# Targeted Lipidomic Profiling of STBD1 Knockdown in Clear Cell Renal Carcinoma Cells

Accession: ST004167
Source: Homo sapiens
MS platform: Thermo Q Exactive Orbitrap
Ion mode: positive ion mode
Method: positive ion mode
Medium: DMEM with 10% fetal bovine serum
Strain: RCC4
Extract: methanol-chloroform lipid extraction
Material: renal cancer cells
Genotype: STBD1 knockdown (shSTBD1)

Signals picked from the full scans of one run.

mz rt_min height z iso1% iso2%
335.106 0.75 1.6e6 - - -
210.134 0.77 7.3e6 - - -
204.123 0.77 2.3e6 - - -
232.154 0.77 7.9e5 - - -
357.088 0.77 7.6e5 - - -
280.092 0.80 2.0e7 1 9 -
232.115 0.80 3.5e6 - - -
216.923 0.80 1.6e6 - - -
226.045 0.80 1.3e6 - - -
217.105 0.80 1.2e6 - - -
249.061 0.80 8.9e5 - - -
352.232 0.80 8.1e5 - - -
245.136 0.82 6.8e6 - - -
210.050 0.82 3.7e6 - - -
226.951 0.82 2.8e6 - - -
303.178 0.82 2.1e6 - - -
231.120 0.82 2.1e6 - - -
328.246 0.82 1.8e6 - - -
321.131 0.82 1.7e6 - - -
218.211 0.84 3.9e7 1 13 -
296.066 0.84 4.6e6 - - -
337.105 0.84 2.4e6 - - -
307.044 0.84 1.1e6 - - -
275.125 0.86 9.7e5 - - -
290.269 0.89 1.3e7 1 19 -
334.295 0.89 3.9e6 - - -
246.242 0.91 4.2e7 1 15 -
453.167 0.94 3.8e8 1 25 6
477.380 0.94 1.5e7 1 29 -
502.316 0.96 4.6e7 - - -
516.332 0.96 2.8e7 1 46 -
867.371 0.96 2.2e7 1 67 22
488.301 0.96 1.8e7 - - -
459.249 0.96 1.2e7 - - -
376.259 0.96 7.9e6 1 31 -
381.832 0.96 5.6e6 - - -
393.286 0.96 5.3e6 - - -
504.322 0.96 2.6e6 - - -
415.211 0.97 1.2e9 1 26 4
432.238 0.97 1.7e8 1 27 5
281.138 0.97 4.5e7 1 16 -
397.201 0.97 1.8e7 1 26 -
846.442 0.97 1.7e7 1 47 21
414.212 0.97 5.4e6 - - -
473.265 0.97 3.1e6 - - -
277.107 0.97 2.9e6 - - -
382.717 0.97 2.8e6 - - -
452.028 0.97 2.5e6 - - -
454.312 0.97 2.3e6 - - -
474.268 0.97 1.8e6 - - -
399.172 0.97 1.6e6 - - -
463.364 1.00 3.6e6 - - -
458.253 1.00 3.2e6 - - -
279.123 1.00 2.8e6 - - -
416.230 1.00 1.8e6 - - -
295.117 1.01 1.8e7 1 21 -
503.319 1.01 1.4e7 - - -
460.252 1.01 3.9e6 - - -
518.338 1.01 1.8e6 - - -
476.291 1.01 1.6e6 - - -
362.326 1.03 3.0e7 1 24 -
474.285 1.03 2.6e7 - - -
437.193 1.03 2.5e7 1 32 7
446.253 1.03 1.9e7 1 21 -
489.304 1.03 5.9e6 - - -
851.397 1.03 2.3e6 1 62 -
406.352 1.04 4.1e6 - - -
701.011 1.04 3.9e6 - - -
274.813 1.04 2.0e6 - - -
273.737 1.04 1.8e6 - - -
703.214 1.04 1.7e6 - - -
294.398 1.04 1.5e6 - - -
274.274 1.05 3.0e8 1 17 2
318.300 1.05 1.1e8 1 20 2
460.269 1.05 1.9e7 1 30 7
340.282 1.05 3.3e6 - - -
256.146 1.05 1.4e6 - - -
475.288 1.07 6.2e6 - - -
644.452 1.07 4.3e6 1 46 -
384.308 1.07 2.5e6 - - -
230.248 1.09 8.6e6 1 15 -
290.269 1.12 8.6e6 1 16 -
214.253 1.12 2.3e6 - - -
288.289 1.12 9.1e5 - - -
286.310 1.14 1.1e6 - - -
304.300 1.16 2.4e6 - - -
272.258 1.19 4.4e6 1 19 -
256.263 1.19 3.7e6 1 16 -
254.248 1.19 1.0e6 1 14 -
434.384 1.22 7.7e5 1 39 -
390.357 1.24 6.5e6 1 23 3
412.339 1.24 1.8e6 1 30 -
346.331 1.26 3.2e7 1 22 2
302.323 1.26 7.4e5 - - -
302.305 1.29 1.1e8 1 20 2
368.313 1.29 2.5e6 1 27 -
258.279 1.34 3.4e6 1 16 -
318.300 1.37 2.2e6 1 17 -
242.284 1.37 7.6e5 1 17 -
354.337 1.50 1.6e6 1 24 3
300.290 1.53 1.1e6 1 18 -
418.389 1.64 2.3e6 1 26 4
396.345 1.64 1.1e6 1 25 4
282.279 1.64 7.3e5 1 15 -
374.363 1.67 1.0e7 1 24 3
330.336 1.69 3.7e7 1 23 3
444.405 1.75 1.4e6 1 29 5
342.373 1.75 1.3e6 1 28 -
422.360 1.75 7.0e5 1 28 -
400.378 1.77 6.4e6 1 25 4
400.342 1.77 8.5e5 1 25 -
496.340 1.80 3.3e6 1 28 5
286.310 1.80 1.4e6 1 20 -
356.352 1.82 2.3e7 1 24 3
522.356 1.82 2.2e6 1 32 5
618.379 1.82 1.2e6 1 34 8
548.301 1.82 9.5e5 1 33 9
531.274 1.85 5.2e6 1 35 8
632.395 1.85 8.3e5 1 45 11
529.399 1.88 3.3e7 1 28 5
551.381 1.88 6.6e6 1 30 6
528.393 1.88 2.2e6 - - -
567.355 1.88 1.4e6 1 26 12
346.332 1.88 7.1e5 1 24 -
487.352 1.96 3.3e6 1 24 4
465.453 1.96 1.3e6 1 29 4
738.426 1.96 1.2e6 1 40 9
637.306 1.98 3.7e6 1 37 7
654.332 1.98 3.0e6 1 38 8
659.287 1.98 1.1e6 1 35 9
438.298 2.12 7.9e5 1 23 -
482.361 2.12 6.9e5 1 29 5
402.394 2.34 1.9e6 1 25 4
358.368 2.36 9.0e6 1 24 3
524.372 2.52 2.2e6 1 29 5
376.319 2.58 8.3e5 1 23 3
270.316 2.71 9.3e5 1 20 2
408.309 2.88 2.0e6 1 23 3
228.196 2.88 1.1e6 1 14 -
228.196 3.15 6.9e5 1 14 -
413.324 3.21 1.4e6 1 25 3
558.438 4.07 7.2e5 1 44 10
485.504 4.15 8.1e5 1 33 6
716.401 4.24 9.7e5 1 55 18
413.266 4.34 4.3e6 1 27 4
456.441 4.45 2.6e6 1 31 5
643.292 4.75 4.7e6 1 36 9
722.431 4.75 4.7e6 1 47 12
708.415 4.75 2.0e6 1 41 11
659.266 4.75 1.1e6 1 36 12
621.311 4.77 8.2e6 1 35 8
638.337 4.77 3.2e6 1 37 8
665.348 4.77 8.2e5 1 18 -
574.439 4.93 8.0e5 1 38 7
473.318 4.96 1.7e6 1 32 6
338.342 5.55 8.1e6 1 24 3
675.677 5.55 1.2e6 1 43 11
513.536 5.68 7.1e5 1 35 7
484.473 5.88 3.1e6 1 35 6
484.473 6.07 2.2e6 - - -
670.468 6.51 1.0e7 1 44 10
653.441 6.51 5.8e6 1 43 10
740.546 6.51 2.8e6 1 53 13
754.562 6.51 2.4e6 1 50 12
711.494 6.51 1.2e6 1 21 -
726.530 6.51 1.1e6 1 49 -
697.479 6.51 9.2e5 1 23 -
712.515 6.51 7.7e5 1 52 12
1356.802 6.56 1.1e6 1 63 30
475.297 6.56 7.8e5 1 34 -
1153.722 6.67 9.4e5 1 65 23
675.544 6.83 1.4e6 1 41 10
556.530 6.94 2.9e6 1 36 7
678.507 6.99 3.4e6 1 41 10
445.120 7.02 1.4e6 1 37 23
462.147 7.02 1.2e6 1 39 23
701.559 7.05 2.4e6 1 43 11
723.541 7.05 7.5e5 1 41 10
625.519 7.21 1.9e6 1 39 10
902.575 7.21 7.8e5 1 45 13
885.549 7.21 7.0e5 1 49 14
512.504 7.24 3.7e7 1 35 7
704.523 7.24 2.7e6 1 45 10
534.486 7.24 9.4e5 1 36 7
694.523 7.26 7.6e5 1 43 10
730.538 7.43 1.5e6 1 45 -
689.560 7.48 9.2e5 1 42 11
570.548 7.54 9.2e5 1 37 8
780.554 7.67 3.7e6 1 49 -
698.499 7.72 7.3e6 1 45 12
681.473 7.72 3.4e6 1 43 12
768.578 7.72 2.1e6 1 60 16
782.593 7.72 1.7e6 1 54 14
739.526 7.72 1.2e6 - - -
754.562 7.72 8.3e5 - - -
725.510 7.72 8.1e5 1 37 -
755.559 7.75 8.2e5 - - -
339.289 7.80 1.3e6 1 23 3
1046.660 7.83 2.4e6 1 54 20
1024.678 7.83 1.4e6 1 68 20
778.536 7.83 7.6e5 1 47 -
715.582 7.85 2.2e6 1 42 11
570.547 7.88 8.2e6 1 40 9
759.588 7.88 1.6e6 1 42 12
764.544 7.88 1.6e6 1 43 -
718.538 7.88 1.3e6 1 42 -
742.561 7.88 1.3e6 1 43 -
786.526 7.88 7.5e5 1 42 -
708.538 7.91 1.3e6 1 43 12
804.551 7.91 8.1e5 - - -
651.535 7.94 8.1e5 1 53 -
828.551 8.07 3.2e6 1 39 -
764.522 8.07 1.8e6 1 49 -
793.544 8.07 1.1e6 - - -
766.534 8.07 7.4e5 - - -
725.556 8.10 2.4e7 1 46 11
862.625 8.10 1.6e7 1 52 16
577.519 8.10 8.8e6 1 40 8
884.607 8.10 4.8e6 1 44 19
844.614 8.10 3.4e6 1 49 17
520.509 8.10 2.8e6 1 42 -
744.553 8.10 2.6e6 1 48 12
854.572 8.10 2.2e6 1 44 -
538.520 8.10 1.0e6 1 38 -
741.529 8.10 1.0e6 1 34 17
702.574 8.10 9.2e5 - - -
908.616 8.10 7.0e5 1 40 -
703.575 8.12 1.9e8 1 45 11
806.569 8.12 2.4e7 1 50 -
756.554 8.12 4.1e6 1 47 -
730.538 8.12 1.6e6 1 49 -
859.531 8.12 8.1e5 1 47 -
782.569 8.15 7.3e6 1 46 15
836.543 8.15 6.5e6 1 67 21
764.558 8.15 3.9e6 1 53 -
740.523 8.15 1.1e6 - - -
832.585 8.17 2.1e7 1 55 16
770.569 8.17 3.7e6 1 47 15
885.545 8.17 1.1e6 1 40 -
706.538 8.19 1.1e8 1 44 11
603.535 8.19 9.6e6 1 40 12
880.591 8.19 2.0e6 1 57 14
794.569 8.19 1.0e6 1 52 -
790.574 8.19 9.3e5 1 56 -
738.647 8.22 1.1e8 1 45 11
627.535 8.22 3.0e7 1 45 9
887.564 8.22 9.9e6 1 51 14
904.591 8.22 9.0e6 1 55 18
728.520 8.22 5.7e6 1 46 -
737.641 8.22 4.2e6 - - -
863.565 8.22 2.7e6 1 51 18
909.546 8.22 1.6e6 1 60 19
369.351 8.22 1.2e6 1 22 -
341.305 8.22 7.3e5 - - -
760.629 8.24 9.1e6 1 43 12
653.550 8.24 2.7e6 1 42 -
729.591 8.24 1.7e6 1 40 13
930.606 8.24 1.1e6 - - -
913.581 8.24 1.0e6 1 29 -
1026.693 8.24 1.0e6 1 75 -
584.561 8.32 3.2e6 1 36 8
492.478 8.32 1.2e6 1 33 -
532.470 8.32 1.2e6 1 27 -
732.554 8.34 7.5e7 1 46 11
536.166 8.34 1.7e7 1 49 31
754.536 8.34 1.4e7 1 44 11
766.574 8.34 4.3e6 1 52 16
822.523 8.34 1.3e6 1 43 14
770.510 8.34 9.6e5 1 51 20
788.556 8.34 7.9e5 1 49 -
762.528 8.37 1.6e6 1 47 96
782.569 8.40 1.7e7 1 50 -
804.552 8.40 3.0e6 1 48 -
792.589 8.42 1.9e6 1 53 12
744.494 8.42 8.6e5 1 45 12
586.438 8.42 7.9e5 - - -
722.512 8.45 7.5e6 1 44 11
577.519 8.45 1.6e6 1 40 10
830.567 8.47 2.6e6 1 61 -
790.538 8.47 2.1e6 1 57 24
808.585 8.50 2.0e7 1 52 14
722.554 8.50 1.6e7 1 43 10
700.572 8.50 1.2e7 1 45 11
1422.121 8.50 2.0e6 1 91 -
518.493 8.50 1.5e6 1 38 -
1454.103 8.50 1.2e6 1 112 40
536.504 8.50 9.7e5 1 34 -
558.486 8.50 9.6e5 1 30 -
838.559 8.50 9.4e5 1 56 11
738.528 8.50 7.1e5 1 48 -
682.562 8.52 6.6e6 1 48 13
834.601 8.52 5.6e6 1 56 15
748.527 8.52 2.4e6 1 52 15
520.509 8.52 2.1e6 1 37 -
1480.120 8.52 1.3e6 1 99 48
1427.138 8.52 1.2e6 1 90 -
864.641 8.52 1.1e6 1 44 -
538.520 8.52 1.0e6 1 43 -
705.590 8.55 2.7e7 1 45 11
727.572 8.55 6.6e6 1 47 12
856.583 8.55 8.8e5 1 53 -
758.569 8.57 5.3e7 1 47 13
790.575 8.57 1.5e6 1 64 -
780.551 8.60 9.6e6 1 49 -
848.539 8.60 1.1e6 1 39 11
788.544 8.62 1.4e6 1 46 -
724.528 8.62 1.1e6 1 50 17
690.507 8.62 1.0e6 1 42 11
796.527 8.62 7.0e5 1 44 18
540.535 8.65 3.4e7 1 37 7
906.607 8.65 9.7e5 1 53 17
629.551 8.67 3.0e6 1 42 11
740.523 8.67 1.6e6 1 44 -
889.580 8.67 9.3e5 1 46 15
784.585 8.70 3.4e7 1 50 13
806.567 8.70 7.9e6 1 48 -
717.590 8.70 9.8e5 1 43 10
716.523 8.73 2.3e6 1 44 11
605.316 8.73 1.6e6 1 41 7
766.538 8.75 4.3e6 1 46 -
690.543 8.78 2.2e6 1 44 -
720.554 8.81 4.5e6 1 44 -
792.590 8.81 4.2e6 1 53 -
843.583 8.83 1.2e6 1 48 14
792.555 8.83 9.8e5 1 70 -
1506.220 8.86 7.5e6 1 82 41
818.605 8.86 2.4e6 1 52 14
1528.202 8.86 1.8e6 1 84 39
791.571 8.86 1.1e6 - - -
1151.900 8.86 8.3e5 2 134 -
753.613 8.88 3.3e8 1 45 12
513.537 8.88 6.4e7 1 37 7
531.548 8.88 3.5e7 1 36 7
775.595 8.88 2.7e7 1 44 12
752.607 8.88 2.0e7 - - -
748.528 8.88 1.4e7 1 48 13
1194.818 8.88 9.2e6 1 77 39
1306.138 8.88 2.0e6 1 86 37
271.312 8.88 1.6e6 - - -
1199.773 8.88 1.3e6 1 82 -
1501.126 8.88 1.2e6 1 109 45
495.526 8.88 1.2e6 - - -
1505.213 8.88 9.4e5 - - -
1499.178 8.88 9.0e5 1 81 -
1537.193 8.88 7.2e5 1 103 57
746.570 8.90 2.6e7 1 44 11
553.530 8.90 1.7e7 1 36 6
1084.070 8.90 7.6e6 1 71 28
512.531 8.90 3.6e6 - - -
766.574 8.90 2.6e6 1 51 -
530.542 8.90 2.0e6 - - -
814.562 8.90 1.4e6 1 42 -
552.523 8.90 1.4e6 - - -
770.511 8.90 9.9e5 1 46 -
692.559 8.93 9.6e6 1 45 10
702.588 8.93 4.6e6 1 47 11
540.535 8.93 1.8e6 1 39 -
716.559 8.93 1.7e6 1 51 -
724.570 8.95 4.7e6 1 37 13
742.538 8.95 3.2e6 1 44 13
774.543 8.95 2.8e6 1 52 32
768.551 8.95 2.5e6 1 46 14
1477.179 8.95 1.1e6 1 72 -
810.601 8.97 1.0e7 1 52 16
832.583 8.97 1.7e6 1 49 -
714.541 8.97 9.3e5 1 54 -
796.583 8.97 9.2e5 1 46 -
629.551 9.00 1.3e6 1 48 -
772.585 9.03 1.2e7 1 47 18
766.539 9.05 3.8e6 1 47 -
794.567 9.05 2.4e6 1 44 -
736.570 9.10 9.1e5 1 47 -
790.572 9.13 1.7e6 - - -
768.590 9.16 6.5e6 1 49 -
711.567 9.16 2.9e6 1 43 10
740.557 9.16 1.7e6 1 44 -
816.588 9.18 1.5e6 1 48 -
742.574 9.18 1.2e6 1 50 -
724.528 9.21 1.6e7 1 45 12
718.575 9.21 1.0e7 1 44 9
794.606 9.21 7.9e6 1 47 12
605.551 9.21 6.9e6 1 41 10
746.510 9.21 2.1e6 1 48 -
865.581 9.21 1.5e6 1 50 16
882.607 9.21 1.4e6 1 49 -
887.562 9.21 1.1e6 1 51 15
674.512 9.21 8.9e5 1 39 -
834.601 9.23 6.9e6 1 55 -
798.601 9.23 2.0e6 1 52 14
820.622 9.23 1.5e6 1 49 14
856.583 9.23 1.2e6 1 58 -
750.543 9.26 8.4e6 1 48 -
860.616 9.26 8.7e5 1 53 -
912.639 9.26 7.9e5 1 57 17
772.527 9.29 1.3e6 1 48 -
730.539 9.29 7.6e5 1 47 -
731.606 9.31 3.4e6 1 46 11
836.616 9.34 6.2e6 1 53 15
858.598 9.34 1.3e6 1 54 -
776.559 9.34 9.3e5 1 44 -
